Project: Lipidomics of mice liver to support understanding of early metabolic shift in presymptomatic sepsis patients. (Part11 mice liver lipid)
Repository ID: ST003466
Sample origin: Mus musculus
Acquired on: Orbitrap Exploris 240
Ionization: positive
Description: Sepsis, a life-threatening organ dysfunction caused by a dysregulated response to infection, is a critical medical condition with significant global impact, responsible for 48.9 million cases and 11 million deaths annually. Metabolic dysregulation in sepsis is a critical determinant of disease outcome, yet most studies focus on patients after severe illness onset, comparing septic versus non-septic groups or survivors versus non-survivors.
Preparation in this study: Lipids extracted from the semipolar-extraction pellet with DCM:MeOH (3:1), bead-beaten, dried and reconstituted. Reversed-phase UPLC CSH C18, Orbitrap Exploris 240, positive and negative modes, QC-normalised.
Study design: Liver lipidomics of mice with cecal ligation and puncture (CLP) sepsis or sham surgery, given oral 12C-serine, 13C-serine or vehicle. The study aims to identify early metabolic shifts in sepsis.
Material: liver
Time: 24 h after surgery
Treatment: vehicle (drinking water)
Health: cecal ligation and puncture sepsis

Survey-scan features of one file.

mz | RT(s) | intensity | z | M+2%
889.231 | 482 | 1.2e6 | 1 | 59
925.392 | 482 | 1.2e6 | 1 | 44
925.173 | 482 | 9.5e5 | 1 | 50
702.458 | 482 | 9.1e5 | 1 | -
925.368 | 482 | 8.4e5 | 1 | -
938.287 | 482 | 6.9e5 | 1 | 82
816.214 | 482 | 5.7e5 | - | -
925.427 | 482 | 5.1e5 | 1 | -
817.213 | 482 | 5.1e5 | 1 | -
570.457 | 482 | 3.0e5 | - | -
429.089 | 482 | 2.8e5 | - | -
231.321 | 482 | 2.7e5 | - | -
222.113 | 482 | 2.5e5 | - | -
231.570 | 482 | 2.3e5 | - | -
940.462 | 482 | 1.7e5 | - | -
945.199 | 483 | 1.5e6 | 1 | 81
925.149 | 483 | 1.3e6 | 1 | 55
743.175 | 483 | 1.2e6 | 1 | 48
355.070 | 483 | 8.7e5 | 1 | -
299.062 | 483 | 7.1e5 | - | -
815.215 | 483 | 6.4e5 | - | -
949.197 | 483 | 5.6e5 | - | -
268.978 | 483 | 5.0e5 | - | -
285.010 | 483 | 4.8e5 | - | -
925.114 | 483 | 4.4e5 | - | -
909.247 | 483 | 3.6e5 | - | -
526.432 | 483 | 3.4e5 | - | -
231.071 | 483 | 3.0e5 | - | -
950.283 | 483 | 2.9e5 | - | -
470.369 | 483 | 2.2e5 | - | -
468.389 | 483 | 2.2e5 | - | -
514.395 | 483 | 2.1e5 | - | -
388.254 | 483 | 2.0e5 | - | -
359.029 | 483 | 8.5e5 | 1 | -
878.282 | 483 | 6.4e5 | 1 | -
810.501 | 483 | 5.2e5 | - | -
653.125 | 483 | 4.6e5 | 1 | -
833.224 | 483 | 4.5e5 | 1 | -
794.586 | 483 | 3.6e5 | - | -
371.101 | 483 | 3.5e5 | - | -
440.358 | 483 | 3.2e5 | - | -
308.026 | 483 | 2.9e5 | - | -
997.307 | 483 | 2.6e5 | 1 | -
1025.341 | 483 | 2.3e5 | - | -
872.471 | 484 | 5.9e5 | 1 | -
839.627 | 484 | 3.3e5 | - | -
760.202 | 484 | 3.0e5 | - | -
778.537 | 485 | 6.6e5 | 1 | -
805.493 | 485 | 3.0e5 | - | -
907.316 | 485 | 2.0e5 | - | -
892.295 | 485 | 1.7e5 | - | -
788.520 | 485 | 1.9e6 | 1 | -
811.505 | 485 | 2.8e5 | - | -
711.496 | 485 | 2.3e5 | - | -
745.554 | 485 | 2.2e5 | - | -
906.314 | 485 | 2.1e5 | - | -
798.593 | 486 | 4.6e5 | - | -
851.495 | 486 | 2.6e5 | - | -
804.488 | 487 | 6.5e5 | - | -
835.225 | 487 | 2.5e5 | - | -
906.606 | 487 | 6.6e5 | 1 | -
840.629 | 487 | 2.1e5 | - | -
704.518 | 487 | 1.9e5 | - | -
995.603 | 488 | 9.6e5 | 1 | 48
797.533 | 488 | 2.5e5 | - | -
661.482 | 489 | 3.4e5 | 1 | -
879.243 | 489 | 2.5e5 | - | -
677.455 | 489 | 2.4e5 | - | -
225.132 | 489 | 1.7e5 | - | -
895.278 | 489 | 1.2e6 | 1 | 46
857.185 | 489 | 1.2e6 | 1 | 65
817.192 | 489 | 8.9e5 | - | -
834.599 | 489 | 8.3e5 | - | -
873.160 | 489 | 8.1e5 | 1 | 70
791.575 | 489 | 4.8e5 | - | -
1482.053 | 489 | 4.5e5 | 1 | 58
609.528 | 489 | 3.2e5 | - | -
894.277 | 490 | 1.3e6 | - | -
818.193 | 490 | 7.7e5 | 1 | 45
892.541 | 490 | 2.0e5 | - | -
836.608 | 490 | 1.9e5 | - | -
543.340 | 490 | 1.8e5 | - | -
818.606 | 491 | 1.6e6 | 1 | -
832.581 | 491 | 8.2e5 | 1 | -
801.478 | 491 | 4.0e5 | - | -
846.541 | 491 | 2.7e5 | - | -
649.476 | 491 | 2.4e5 | 1 | -
656.561 | 491 | 1.9e5 | - | -
372.244 | 491 | 1.7e5 | - | -
608.525 | 491 | 8.2e5 | - | -
236.168 | 491 | 2.9e5 | - | -
735.999 | 491 | 2.8e5 | - | -
1454.017 | 491 | 2.5e5 | 1 | 46
337.274 | 491 | 2.3e5 | - | -
745.153 | 491 | 2.0e5 | - | -
786.492 | 491 | 2.0e5 | - | -
600.498 | 491 | 1.8e5 | - | -
1432.037 | 492 | 1.2e6 | 1 | 39
830.566 | 492 | 8.9e5 | 1 | -
760.488 | 492 | 8.0e5 | 1 | -
784.680 | 492 | 3.0e5 | - | -
575.504 | 492 | 2.9e5 | 1 | -
890.443 | 492 | 2.5e5 | 1 | -
826.597 | 492 | 2.5e5 | 1 | -
784.661 | 492 | 2.1e5 | - | -
753.475 | 493 | 1.2e6 | - | -
787.595 | 493 | 1.2e6 | 1 | -
754.474 | 493 | 1.2e6 | 1 | 11
822.540 | 493 | 8.0e5 | 1 | 18
789.612 | 493 | 6.1e5 | 1 | -
622.540 | 493 | 3.6e5 | - | -
822.597 | 493 | 2.7e5 | 1 | -
788.557 | 493 | 2.4e5 | 1 | -
1165.138 | 493 | 2.2e5 | 1 | 78
864.526 | 493 | 1.8e5 | - | -
792.550 | 493 | 1.1e6 | 1 | -
757.553 | 493 | 3.2e5 | - | -
790.446 | 493 | 2.1e5 | 1 | -
331.248 | 493 | 1.8e5 | - | -
868.538 | 493 | 1.8e5 | - | -
874.555 | 493 | 1.6e5 | - | -
800.474 | 494 | 7.8e5 | - | -
716.439 | 494 | 4.4e5 | - | -
791.537 | 494 | 3.3e5 | - | -
784.492 | 494 | 3.2e5 | - | -
784.508 | 494 | 3.1e5 | - | -
884.427 | 494 | 2.4e5 | 1 | -
387.215 | 494 | 2.0e5 | - | -
822.457 | 495 | 7.0e5 | 1 | -
371.240 | 495 | 6.9e5 | - | -
771.569 | 495 | 3.2e5 | - | -
1164.138 | 495 | 1.7e5 | - | -
804.264 | 495 | 5.0e5 | 1 | -
741.194 | 495 | 3.9e5 | 1 | 57
770.570 | 495 | 3.1e5 | - | -
818.277 | 495 | 1.9e5 | 1 | 56
807.261 | 495 | 1.8e5 | 1 | -
776.232 | 496 | 9.9e5 | 1 | 63
770.509 | 496 | 2.4e5 | 1 | -
806.263 | 497 | 2.9e5 | - | -
525.507 | 499 | 2.7e5 | - | -
546.486 | 499 | 4.3e5 | 1 | -
910.218 | 500 | 3.5e5 | 1 | 71
214.918 | 500 | 2.7e5 | - | -
700.234 | 501 | 7.3e5 | 1 | 43
506.493 | 501 | 4.7e5 | 1 | -
918.607 | 501 | 3.3e5 | 1 | 17
597.593 | 501 | 2.3e5 | 1 | -
524.504 | 502 | 6.2e5 | - | -
792.593 | 504 | 4.1e5 | - | -
814.562 | 504 | 2.0e5 | 1 | -
670.540 | 504 | 2.0e5 | - | -
682.542 | 504 | 1.9e5 | - | -
589.483 | 506 | 7.4e5 | 1 | -
1249.955 | 506 | 7.0e5 | 1 | 46
580.494 | 506 | 5.0e5 | 1 | -
1299.971 | 506 | 2.9e5 | 1 | 45
639.498 | 506 | 2.4e5 | 1 | -
571.472 | 506 | 1.9e5 | - | -
687.565 | 506 | 1.9e5 | - | -
655.472 | 506 | 1.7e5 | - | -
673.436 | 506 | 1.7e5 | 1 | -
712.588 | 506 | 6.9e5 | 1 | 13
662.571 | 506 | 5.6e5 | 1 | 13
683.538 | 506 | 3.1e5 | - | -
620.525 | 506 | 2.2e5 | - | -
793.598 | 506 | 2.2e5 | - | -
1199.940 | 507 | 7.4e5 | 1 | 34
826.490 | 507 | 5.4e5 | 1 | 14
337.274 | 507 | 3.7e5 | 1 | -
910.443 | 507 | 2.1e5 | 1 | -
916.459 | 507 | 2.1e5 | 1 | -
786.502 | 508 | 5.9e5 | 1 | -
848.472 | 508 | 4.7e5 | 1 | 22
638.270 | 508 | 4.2e5 | 1 | 39
680.457 | 508 | 4.0e5 | - | -
697.552 | 508 | 3.4e5 | - | -
1484.070 | 508 | 3.4e5 | 1 | 45
794.564 | 508 | 3.0e5 | 1 | -
815.629 | 508 | 2.9e5 | 1 | -
780.489 | 508 | 3.8e5 | 1 | 27
818.564 | 508 | 2.9e5 | - | -
633.524 | 508 | 2.2e5 | - | -
632.525 | 508 | 1.8e5 | - | -
774.543 | 509 | 6.8e5 | - | -
800.520 | 509 | 2.0e5 | - | -
647.537 | 509 | 1.9e5 | - | -
283.206 | 510 | 5.2e5 | 1 | -
775.548 | 511 | 3.9e5 | 1 | -
584.504 | 511 | 2.5e5 | 1 | -
612.535 | 512 | 4.8e5 | 1 | 15
804.553 | 512 | 1.6e5 | - | -
596.169 | 512 | 2.6e5 | 1 | -
822.601 | 513 | 4.6e5 | 1 | 19
282.905 | 515 | 3.2e5 | - | -
779.615 | 516 | 1.8e5 | 1 | -
768.590 | 520 | 1.6e6 | 1 | 13
630.510 | 520 | 7.7e5 | 1 | -
635.465 | 520 | 6.5e5 | 1 | -
651.439 | 520 | 5.1e5 | 1 | 15
982.185 | 520 | 2.5e5 | 1 | 89
954.154 | 521 | 4.8e5 | 1 | 80
1010.216 | 521 | 2.0e5 | 1 | 81
788.520 | 522 | 2.5e5 | 1 | -
700.235 | 523 | 4.6e5 | 1 | 49
754.539 | 523 | 2.5e5 | 1 | -
768.548 | 524 | 4.4e5 | - | -
711.566 | 527 | 2.1e5 | 1 | -
794.566 | 528 | 3.7e5 | 1 | -
769.554 | 529 | 1.9e5 | - | -
794.606 | 531 | 1.7e6 | 1 | 13
682.541 | 532 | 2.1e5 | - | -
680.525 | 533 | 3.8e5 | 1 | -
685.481 | 533 | 3.7e5 | 1 | -
581.455 | 533 | 3.2e5 | - | -
350.892 | 533 | 2.6e5 | - | -
701.455 | 533 | 2.2e5 | 1 | -
687.495 | 533 | 1.7e5 | - | -
748.588 | 534 | 6.4e5 | 1 | -
1162.231 | 534 | 2.6e5 | - | -
727.470 | 535 | 2.1e6 | 1 | 17
762.603 | 535 | 2.5e5 | 1 | -
1133.202 | 535 | 2.0e5 | 1 | 80
688.587 | 535 | 5.0e5 | 1 | 13
1105.170 | 536 | 6.5e5 | 1 | -
1104.170 | 536 | 5.8e5 | - | -
615.498 | 536 | 3.7e5 | 1 | -
747.512 | 536 | 1.8e5 | - | -
674.572 | 537 | 1.5e6 | 1 | 13
684.556 | 537 | 1.2e6 | 1 | 12
698.572 | 537 | 4.5e5 | - | -
1160.232 | 537 | 2.2e5 | - | -
673.553 | 537 | 1.9e5 | - | -
523.451 | 537 | 1.7e5 | - | -
1161.233 | 537 | 3.0e5 | - | -
663.488 | 537 | 2.8e5 | - | -
659.537 | 537 | 2.6e5 | - | -
677.454 | 538 | 1.7e6 | 1 | 19
1107.168 | 538 | 4.6e5 | 1 | -
658.536 | 538 | 3.2e5 | - | -
1251.972 | 538 | 1.8e5 | 1 | -
746.509 | 539 | 4.1e5 | - | -
699.576 | 539 | 2.5e5 | - | -
258.098 | 539 | 2.3e5 | - | -
718.535 | 539 | 1.9e5 | - | -
832.583 | 539 | 3.7e5 | 1 | -
820.623 | 539 | 3.2e5 | 1 | -
732.550 | 539 | 2.1e5 | - | -
437.279 | 540 | 4.9e5 | 2 | -
928.250 | 540 | 4.3e5 | - | -
888.070 | 540 | 3.5e5 | - | -
956.281 | 540 | 2.8e5 | - | -
798.600 | 541 | 1.9e6 | 1 | 16
744.590 | 541 | 1.0e6 | 1 | -
925.577 | 541 | 8.4e5 | 1 | -
990.563 | 541 | 7.9e5 | - | -
875.563 | 541 | 3.8e5 | - | -
208.647 | 541 | 2.5e5 | - | -
570.457 | 541 | 2.3e5 | - | -
909.527 | 541 | 2.2e5 | - | -
935.539 | 541 | 2.2e5 | - | -
715.252 | 541 | 2.0e5 | - | -
727.536 | 541 | 1.9e5 | - | -
883.054 | 541 | 1.7e5 | - | -
1048.203 | 541 | 1.7e5 | - | -
918.554 | 541 | 1.5e6 | 1 | 20
845.590 | 541 | 5.1e5 | - | -
892.653 | 541 | 4.8e5 | 1 | 44
1262.887 | 541 | 3.4e5 | 2 | -
857.083 | 542 | 8.6e5 | 1 | -
436.778 | 542 | 8.5e5 | 1 | -
986.540 | 542 | 6.0e5 | 1 | -
891.210 | 542 | 4.7e5 | 1 | 66
941.558 | 542 | 4.7e5 | 1 | -
753.586 | 542 | 4.5e5 | 1 | -
501.756 | 542 | 3.4e5 | 2 | -
955.282 | 542 | 3.3e5 | - | -
922.063 | 542 | 3.2e5 | - | -
976.524 | 542 | 2.8e5 | - | -
878.638 | 542 | 2.7e5 | - | -
242.121 | 542 | 2.4e5 | - | -
714.251 | 542 | 2.4e5 | - | -
940.544 | 542 | 2.3e5 | - | -
1049.517 | 542 | 2.1e5 | - | -
1068.542 | 542 | 2.0e5 | - | -
208.898 | 542 | 1.9e5 | - | -
837.664 | 542 | 1.6e5 | - | -
924.572 | 543 | 1.2e6 | - | -
914.540 | 543 | 5.9e5 | 1 | 52
1018.556 | 543 | 5.9e5 | 1 | -
1044.201 | 543 | 4.9e5 | - | -
991.567 | 543 | 4.8e5 | 1 | -
1046.203 | 543 | 4.6e5 | - | -
887.568 | 543 | 3.7e5 | - | -
1296.877 | 543 | 3.4e5 | 2 | -
908.522 | 543 | 2.9e5 | - | -
902.576 | 543 | 2.2e5 | - | -
1044.507 | 543 | 1.7e5 | - | -
656.493 | 543 | 1.7e5 | - | -
853.573 | 543 | 9.6e5 | 2 | -
846.092 | 543 | 6.0e5 | 2 | -
208.653 | 543 | 4.4e5 | - | -
903.574 | 543 | 3.4e5 | - | -
907.689 | 543 | 2.8e5 | - | -
1054.528 | 543 | 2.6e5 | - | -
970.514 | 543 | 2.4e5 | - | -
208.904 | 543 | 2.3e5 | - | -
983.313 | 543 | 2.3e5 | - | -
1270.872 | 543 | 2.3e5 | 2 | -
227.449 | 543 | 1.9e5 | - | -
496.421 | 543 | 1.8e5 | - | -
982.311 | 543 | 1.8e5 | - | -
859.591 | 544 | 6.7e5 | - | -
927.250 | 544 | 4.4e5 | - | -
954.550 | 544 | 4.1e5 | 1 | -
922.572 | 544 | 3.3e5 | - | -
954.280 | 544 | 3.1e5 | - | -
752.552 | 544 | 2.7e5 | - | -
929.249 | 544 | 2.3e5 | - | -
1048.509 | 544 | 2.1e5 | - | -
911.219 | 544 | 1.9e5 | - | -
894.210 | 544 | 1.8e5 | - | -
759.900 | 544 | 1.8e5 | - | -
203.086 | 545 | 6.4e5 | - | -
792.554 | 545 | 5.8e5 | 1 | -
888.570 | 545 | 3.2e5 | 1 | -
1047.202 | 545 | 3.0e5 | 1 | -
757.621 | 545 | 2.7e5 | - | -
776.520 | 545 | 2.7e5 | - | -
239.149 | 545 | 1.8e5 | - | -
732.556 | 545 | 1.0e6 | - | -
1045.204 | 545 | 4.1e5 | - | -
283.175 | 545 | 1.8e5 | - | -
750.543 | 546 | 1.4e6 | 1 | -
737.512 | 547 | 7.6e5 | 1 | -
753.485 | 547 | 7.2e5 | 1 | -
772.526 | 547 | 4.0e5 | 1 | -
661.481 | 547 | 2.1e6 | 1 | -
756.550 | 547 | 1.7e6 | 1 | -
806.569 | 547 | 1.5e6 | 1 | -
782.568 | 547 | 1.3e6 | 1 | -
733.561 | 547 | 5.9e5 | - | -
730.538 | 547 | 3.4e5 | - | -
764.524 | 547 | 3.3e5 | - | -
304.300 | 547 | 2.4e5 | - | -
790.537 | 547 | 2.2e5 | - | -
699.576 | 547 | 2.0e5 | - | -
768.554 | 548 | 5.8e5 | 1 | -
685.559 | 548 | 5.4e5 | 1 | -
840.573 | 550 | 2.5e5 | 1 | -
659.538 | 550 | 1.8e5 | - | -
818.523 | 550 | 2.0e5 | 1 | -
519.460 | 550 | 1.7e5 | - | -
473.399 | 552 | 2.9e5 | 1 | -
490.426 | 552 | 6.6e5 | 1 | -
518.457 | 552 | 4.8e5 | - | -
532.473 | 552 | 2.4e5 | 1 | -
1251.971 | 552 | 1.9e5 | 1 | 39
674.572 | 553 | 1.7e6 | 1 | 14
546.488 | 553 | 5.6e5 | 1 | 10
615.498 | 553 | 3.8e5 | 1 | -
770.605 | 554 | 3.1e5 | 1 | -
594.243 | 554 | 1.8e5 | 1 | 38
688.587 | 554 | 4.8e5 | 1 | -
581.454 | 556 | 3.6e5 | 1 | -
1194.817 | 557 | 4.0e5 | - | -
1215.748 | 558 | 3.4e5 | 1 | 41
1195.822 | 559 | 3.4e5 | 1 | -
561.449 | 560 | 2.3e5 | 1 | -
556.494 | 561 | 1.7e5 | 1 | -
792.554 | 562 | 1.2e6 | 1 | -
776.561 | 562 | 2.6e5 | - | -
834.219 | 563 | 3.6e5 | - | -
723.568 | 564 | 5.2e5 | - | -
861.524 | 564 | 2.0e5 | - | -
696.555 | 564 | 5.2e5 | - | -
749.469 | 564 | 3.4e5 | - | -
836.217 | 564 | 2.5e5 | - | -
700.527 | 564 | 2.4e5 | - | -
817.456 | 564 | 2.2e5 | - | -
762.233 | 564 | 2.1e5 | - | -
614.484 | 564 | 2.0e5 | - | -
709.554 | 565 | 9.0e5 | - | -
716.525 | 565 | 3.6e5 | - | -
227.449 | 565 | 2.8e5 | - | -
484.385 | 565 | 2.3e5 | - | -
1352.003 | 566 | 1.4e6 | 1 | 46
738.603 | 566 | 1.2e6 | 1 | -
851.558 | 566 | 8.3e5 | - | -
337.274 | 566 | 7.4e5 | - | -
606.510 | 566 | 7.1e5 | 1 | -
1104.172 | 566 | 3.5e5 | - | -
611.464 | 566 | 3.2e5 | - | -
540.446 | 566 | 2.4e5 | - | -
708.555 | 566 | 7.1e5 | - | -
818.639 | 566 | 7.0e5 | 1 | -
665.513 | 566 | 6.3e5 | 1 | -
880.533 | 566 | 5.4e5 | 1 | -
742.540 | 566 | 4.1e5 | 1 | -
1106.171 | 566 | 3.8e5 | - | -
